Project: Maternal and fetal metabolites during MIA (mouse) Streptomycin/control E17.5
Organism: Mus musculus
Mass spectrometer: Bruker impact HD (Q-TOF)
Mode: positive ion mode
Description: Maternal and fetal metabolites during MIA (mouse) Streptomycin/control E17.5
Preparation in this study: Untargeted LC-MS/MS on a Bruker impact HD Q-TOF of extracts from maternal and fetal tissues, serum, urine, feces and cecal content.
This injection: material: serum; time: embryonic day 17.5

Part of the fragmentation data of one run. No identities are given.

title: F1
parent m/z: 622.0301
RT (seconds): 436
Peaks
622.029 : 100,
602.802 : 18,
548.240 : 15,
495.249 : 13,
557.059 : 13,
503.206 : 11,
559.010 : 11,
619.399 : 11,
291.815 : 10,
396.712 : 10,
320.831 : 10,
602.020 : 10,
620.384 : 10,
83.023 : 10

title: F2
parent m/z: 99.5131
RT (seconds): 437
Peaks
97.010 : 100,
89.005 : 25,
96.082 : 14,
98.009 : 12,
82.013 : 10

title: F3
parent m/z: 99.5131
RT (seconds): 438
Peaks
97.010 : 100,
96.010 : 83,
87.004 : 46,
98.005 : 34,
83.088 : 29,
88.025 : 28,
89.001 : 17,
96.103 : 11

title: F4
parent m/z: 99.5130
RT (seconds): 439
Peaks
97.010 : 100,
87.005 : 43,
88.005 : 30,
98.004 : 12,
88.023 : 10,
89.004 : 10,
74.937 : 8

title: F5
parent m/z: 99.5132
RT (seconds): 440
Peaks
88.006 : 100,
97.010 : 80,
97.028 : 27,
97.878 : 17,
87.007 : 12,
98.009 : 11,
79.996 : 10,
93.106 : 5

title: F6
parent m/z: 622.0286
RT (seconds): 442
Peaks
622.035 : 100,
619.365 : 13,
212.915 : 9,
432.963 : 9,
194.990 : 8,
450.808 : 8,
331.948 : 8,
274.092 : 7,
353.950 : 7,
368.198 : 7,
466.995 : 7,
574.378 : 7,
443.359 : 7,
560.593 : 7

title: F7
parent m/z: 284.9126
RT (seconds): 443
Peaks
279.911 : 100,
281.896 : 54,
233.907 : 49,
256.899 : 46,
251.915 : 39,
261.899 : 35,
238.880 : 26,
89.080 : 26,
241.874 : 26,
125.133 : 24,
217.888 : 24,
200.856 : 23,
101.061 : 21,
259.896 : 21

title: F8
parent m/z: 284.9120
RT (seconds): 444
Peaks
261.898 : 100,
242.248 : 51,
261.252 : 45,
228.890 : 44,
238.878 : 39,
259.903 : 35,
230.863 : 33,
246.908 : 31,
243.291 : 29,
256.869 : 26,
218.887 : 25,
185.885 : 24,
109.103 : 22,
280.909 : 21

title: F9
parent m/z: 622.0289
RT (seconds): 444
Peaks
622.024 : 100,
619.377 : 19,
568.070 : 18,
349.917 : 13,
558.028 : 12,
230.928 : 11,
601.326 : 11,
415.221 : 10,
239.989 : 10,
261.093 : 9,
584.683 : 9,
620.408 : 9,
158.800 : 9,
555.925 : 9

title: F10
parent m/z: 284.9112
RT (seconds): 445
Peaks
279.902 : 100,
240.880 : 87,
251.912 : 82,
247.885 : 66,
253.926 : 61,
141.094 : 59,
101.059 : 51,
105.034 : 51,
259.893 : 51,
262.932 : 49,
149.011 : 48,
217.872 : 48,
235.891 : 48,
133.974 : 44

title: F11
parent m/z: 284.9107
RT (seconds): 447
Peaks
261.895 : 100,
115.963 : 79,
279.904 : 69,
251.914 : 61,
202.902 : 57,
263.891 : 42,
88.997 : 35,
281.920 : 34,
236.883 : 27,
266.712 : 27,
225.238 : 25,
238.824 : 25,
220.870 : 25,
233.898 : 25

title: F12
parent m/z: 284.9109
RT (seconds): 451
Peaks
261.894 : 100,
262.901 : 70,
228.891 : 60,
88.075 : 42,
116.972 : 42,
210.880 : 42,
233.897 : 35,
218.890 : 33,
263.899 : 33,
220.887 : 30,
243.882 : 30,
256.895 : 30,
230.872 : 29,
258.883 : 27

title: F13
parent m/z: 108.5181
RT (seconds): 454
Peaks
98.015 : 100,
97.008 : 14,
99.012 : 14,
89.905 : 13

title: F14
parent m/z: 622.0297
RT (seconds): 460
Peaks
622.029 : 100,
117.090 : 17,
465.707 : 16,
175.135 : 15,
540.004 : 13,
237.113 : 11,
438.233 : 11,
343.166 : 11,
349.260 : 10,
356.957 : 10,
550.691 : 10,
360.864 : 10,
477.999 : 10,
619.384 : 10

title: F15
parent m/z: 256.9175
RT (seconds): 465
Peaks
251.911 : 100,
228.897 : 59,
233.900 : 57,
210.920 : 46,
250.874 : 26,
85.102 : 22,
233.032 : 22,
141.987 : 21,
172.025 : 21,
140.988 : 19,
173.088 : 19,
208.883 : 19,
209.013 : 18,
167.146 : 16

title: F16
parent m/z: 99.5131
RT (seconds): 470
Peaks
97.010 : 100,
87.005 : 89,
98.008 : 65

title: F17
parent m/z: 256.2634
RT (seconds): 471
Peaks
256.264 : 100,
251.914 : 18,
210.882 : 13,
231.909 : 12,
208.031 : 9,
231.879 : 7,
233.897 : 7,
228.931 : 6,
235.948 : 5,
252.911 : 5,
163.148 : 5,
233.077 : 4,
210.858 : 4,
212.923 : 4

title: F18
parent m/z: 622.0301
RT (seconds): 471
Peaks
622.024 : 100,
619.371 : 15,
540.018 : 14,
542.000 : 13,
247.930 : 12,
389.095 : 11,
462.965 : 11,
589.164 : 11,
339.172 : 10,
411.084 : 10,
570.333 : 10,
573.794 : 10,
393.979 : 9,
536.715 : 9

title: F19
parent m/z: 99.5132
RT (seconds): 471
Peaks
97.010 : 100,
88.004 : 15,
98.007 : 14,
87.007 : 10,
74.937 : 7

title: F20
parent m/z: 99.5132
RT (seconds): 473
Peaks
97.009 : 100,
99.513 : 71,
88.004 : 19,
88.956 : 16

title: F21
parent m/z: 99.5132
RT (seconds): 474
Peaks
99.514 : 100,
97.510 : 77,
97.010 : 67,
95.673 : 16

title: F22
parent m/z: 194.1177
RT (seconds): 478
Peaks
194.121 : 100,
175.097 : 8,
172.974 : 7

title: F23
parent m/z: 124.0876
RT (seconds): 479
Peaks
124.089 : 100,
116.971 : 22,
115.963 : 21,
84.960 : 14,
109.042 : 12

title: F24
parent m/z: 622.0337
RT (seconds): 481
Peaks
622.031 : 100,
619.368 : 18,
475.995 : 17,
393.969 : 17,
558.024 : 16,
234.176 : 15,
578.377 : 15,
237.030 : 14,
265.943 : 14,
246.924 : 11,
416.963 : 11,
557.669 : 11,
185.954 : 11,
205.030 : 11

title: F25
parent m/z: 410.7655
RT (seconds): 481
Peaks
343.199 : 100,
218.761 : 57,
344.198 : 54,
410.761 : 50,
361.210 : 45,
331.226 : 39,
304.946 : 36,
135.985 : 34,
382.295 : 31,
288.873 : 30,
341.234 : 30,
95.046 : 29,
140.981 : 28,
378.698 : 28

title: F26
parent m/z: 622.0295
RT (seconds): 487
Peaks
622.033 : 100,
619.409 : 12,
619.373 : 12,
591.003 : 8,
117.088 : 8,
413.987 : 8,
322.921 : 7,
603.846 : 7,
456.002 : 7,
355.851 : 7,
515.897 : 7,
245.953 : 6,
384.993 : 6,
410.686 : 6

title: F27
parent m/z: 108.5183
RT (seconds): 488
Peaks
97.009 : 100,
85.010 : 59,
98.015 : 55,
105.016 : 55,
96.007 : 48,
104.027 : 47,
106.016 : 43

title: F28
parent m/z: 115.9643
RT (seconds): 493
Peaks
115.964 : 100,
74.937 : 22,
92.944 : 16,
102.945 : 9,
97.066 : 9,
102.920 : 5

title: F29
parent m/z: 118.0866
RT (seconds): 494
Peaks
118.087 : 100,
76.932 : 3

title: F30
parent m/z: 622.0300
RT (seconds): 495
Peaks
622.034 : 100,
619.371 : 18,
269.941 : 14,
555.668 : 12,
140.011 : 12,
393.966 : 12,
408.708 : 10,
324.314 : 10,
556.676 : 10,
445.754 : 9,
517.890 : 9,
198.000 : 9,
380.931 : 9,
198.080 : 8

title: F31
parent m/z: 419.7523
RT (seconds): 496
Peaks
184.075 : 100,
361.170 : 55,
183.033 : 41,
358.173 : 41,
86.099 : 40,
241.036 : 39,
406.240 : 31,
189.027 : 30,
184.037 : 28,
223.018 : 28,
278.077 : 28,
359.152 : 27,
373.203 : 27,
239.227 : 26

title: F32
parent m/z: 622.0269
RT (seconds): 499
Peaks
622.031 : 100,
415.977 : 16,
600.969 : 14,
516.567 : 13,
619.368 : 13,
492.019 : 10,
205.964 : 9,
573.358 : 9,
329.962 : 9,
540.009 : 9,
133.975 : 9,
401.657 : 8,
584.701 : 8,
620.396 : 8

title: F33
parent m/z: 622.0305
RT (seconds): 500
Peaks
622.032 : 100,
620.366 : 11,
399.713 : 8,
348.266 : 8,
408.215 : 7,
475.998 : 7,
411.263 : 7,
478.001 : 7,
382.427 : 7,
573.357 : 7,
480.790 : 6,
579.714 : 6,
592.969 : 6,
619.411 : 6

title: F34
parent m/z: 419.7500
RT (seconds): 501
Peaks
363.163 : 100,
184.075 : 90,
181.022 : 88,
163.017 : 77,
372.682 : 67,
263.054 : 65,
349.789 : 65,
251.033 : 62,
180.011 : 60,
359.168 : 60,
233.081 : 58,
281.102 : 58,
361.166 : 58,
363.923 : 58

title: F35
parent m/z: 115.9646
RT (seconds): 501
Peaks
115.965 : 100,
92.947 : 36,
104.953 : 13,
74.937 : 12,
102.942 : 11,
92.924 : 9

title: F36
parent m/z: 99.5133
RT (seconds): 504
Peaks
97.011 : 100,
98.010 : 41,
88.006 : 31,
89.002 : 25

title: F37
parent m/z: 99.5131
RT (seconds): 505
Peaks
97.011 : 100,
96.012 : 45,
98.007 : 23

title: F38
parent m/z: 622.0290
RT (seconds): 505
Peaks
622.031 : 100,
619.375 : 29,
125.992 : 18,
391.977 : 18,
129.953 : 13,
352.945 : 12,
208.023 : 12,
601.068 : 12,
355.772 : 11,
379.042 : 11,
485.703 : 11,
582.707 : 10,
597.026 : 10,
288.937 : 9

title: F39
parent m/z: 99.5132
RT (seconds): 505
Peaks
97.011 : 100,
96.980 : 15,
83.992 : 13,
96.014 : 12,
90.947 : 6

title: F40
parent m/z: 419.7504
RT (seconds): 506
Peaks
184.075 : 100,
358.166 : 90,
388.792 : 65,
339.223 : 59,
361.172 : 55,
199.952 : 51,
227.038 : 49,
382.772 : 49,
176.021 : 46,
314.846 : 46,
351.683 : 46,
176.986 : 45,
294.132 : 45,
419.745 : 45

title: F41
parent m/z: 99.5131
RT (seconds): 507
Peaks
88.005 : 100,
97.012 : 85,
98.012 : 50,
97.052 : 30,
76.935 : 28,
88.059 : 27,
96.995 : 27,
96.012 : 16

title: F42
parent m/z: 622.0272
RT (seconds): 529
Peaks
622.026 : 100,
247.940 : 12,
619.289 : 12,
455.984 : 11,
289.942 : 10,
565.742 : 9,
302.831 : 8,
478.004 : 8,
354.884 : 8,
417.174 : 8,
206.927 : 8,
192.104 : 7,
429.983 : 7,
448.733 : 7

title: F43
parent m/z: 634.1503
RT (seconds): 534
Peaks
634.151 : 100,
631.394 : 41,
315.903 : 25,
443.276 : 24,
299.081 : 18,
217.105 : 17,
621.421 : 17,
379.027 : 16,
543.352 : 16,
225.070 : 15,
225.041 : 15,
319.168 : 15,
368.691 : 15,
374.094 : 15

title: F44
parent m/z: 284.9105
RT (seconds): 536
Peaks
233.898 : 100,
243.883 : 58,
279.904 : 57,
251.909 : 46,
256.893 : 36,
263.896 : 35,
238.877 : 32,
261.898 : 31,
240.914 : 28,
196.019 : 27,
115.958 : 25,
192.867 : 24,
252.900 : 22,
205.885 : 20

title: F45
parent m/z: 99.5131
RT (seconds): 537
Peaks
97.011 : 100,
88.005 : 50,
74.938 : 26,
87.004 : 25,
92.948 : 20,
93.005 : 20,
97.951 : 16,
98.009 : 14

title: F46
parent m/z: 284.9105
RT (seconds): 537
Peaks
263.896 : 100,
279.905 : 92,
281.893 : 65,
261.892 : 58,
233.901 : 55,
228.895 : 39,
236.929 : 39,
210.892 : 38,
251.910 : 38,
171.071 : 35,
238.875 : 35,
165.116 : 34,
244.916 : 30,
247.908 : 30

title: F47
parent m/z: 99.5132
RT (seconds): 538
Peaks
97.011 : 100,
89.003 : 13,
88.008 : 10

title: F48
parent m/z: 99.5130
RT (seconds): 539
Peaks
88.005 : 100,
97.010 : 62,
98.008 : 38,
74.938 : 30,
89.004 : 15,
79.001 : 14

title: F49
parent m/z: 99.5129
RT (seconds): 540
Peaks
97.011 : 100,
88.005 : 80,
96.009 : 24,
89.003 : 15,
88.024 : 12,
92.947 : 11

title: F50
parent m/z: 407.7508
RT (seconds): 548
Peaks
109.100 : 100,
184.071 : 96,
163.015 : 65,
337.174 : 53,
338.154 : 46,
339.168 : 40,
333.135 : 39,
256.025 : 35,
255.107 : 34,
358.681 : 34,
305.807 : 33,
315.002 : 31,
195.069 : 30,
398.332 : 29

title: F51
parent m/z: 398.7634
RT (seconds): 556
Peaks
337.208 : 100,
398.763 : 46,
319.194 : 26,
124.999 : 21,
338.209 : 20,
357.229 : 16,
351.838 : 13,
339.215 : 12,
117.963 : 11,
163.016 : 11,
250.113 : 11,
374.843 : 11,
353.827 : 10,
197.090 : 10

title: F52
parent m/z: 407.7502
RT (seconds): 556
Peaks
337.168 : 100,
339.160 : 40,
184.073 : 29,
338.170 : 23,
407.753 : 22,
258.008 : 16,
398.335 : 15,
334.174 : 13,
174.991 : 12,
86.098 : 10,
181.031 : 9,
207.070 : 9,
125.003 : 8,
185.077 : 8

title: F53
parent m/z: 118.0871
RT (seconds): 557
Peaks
118.086 : 100,
117.977 : 18,
116.972 : 16,
118.063 : 4

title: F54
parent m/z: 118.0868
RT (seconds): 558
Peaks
118.087 : 100,
76.933 : 12

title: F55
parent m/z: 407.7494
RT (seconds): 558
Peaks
337.168 : 100,
184.074 : 39,
339.164 : 34,
407.744 : 29,
86.096 : 25,
189.005 : 22,
334.172 : 16,
335.170 : 12,
270.018 : 11,
281.092 : 11,
338.176 : 10,
397.337 : 10,
163.017 : 10,
169.015 : 10

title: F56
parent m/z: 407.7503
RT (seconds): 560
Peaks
337.165 : 100,
184.072 : 44,
264.270 : 26,
86.099 : 22,
225.040 : 20,
339.165 : 20,
163.016 : 20,
335.155 : 20,
125.004 : 18,
185.011 : 15,
341.158 : 14,
352.187 : 12,
378.204 : 12,
399.345 : 11

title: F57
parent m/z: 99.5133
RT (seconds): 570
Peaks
97.010 : 100,
88.006 : 59,
98.002 : 42,
92.950 : 22,
89.005 : 20

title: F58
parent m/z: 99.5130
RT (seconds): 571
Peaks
97.008 : 100,
88.004 : 15,
92.948 : 15

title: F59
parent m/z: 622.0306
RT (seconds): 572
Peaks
622.030 : 100,
619.374 : 30,
87.045 : 16,
349.958 : 14,
162.918 : 10,
384.982 : 9,
573.345 : 9,
541.014 : 9,
289.943 : 8,
249.118 : 8,
422.059 : 8,
135.003 : 8,
475.989 : 8,
543.135 : 8

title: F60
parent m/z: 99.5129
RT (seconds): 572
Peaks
97.009 : 100,
88.005 : 50,
89.007 : 17
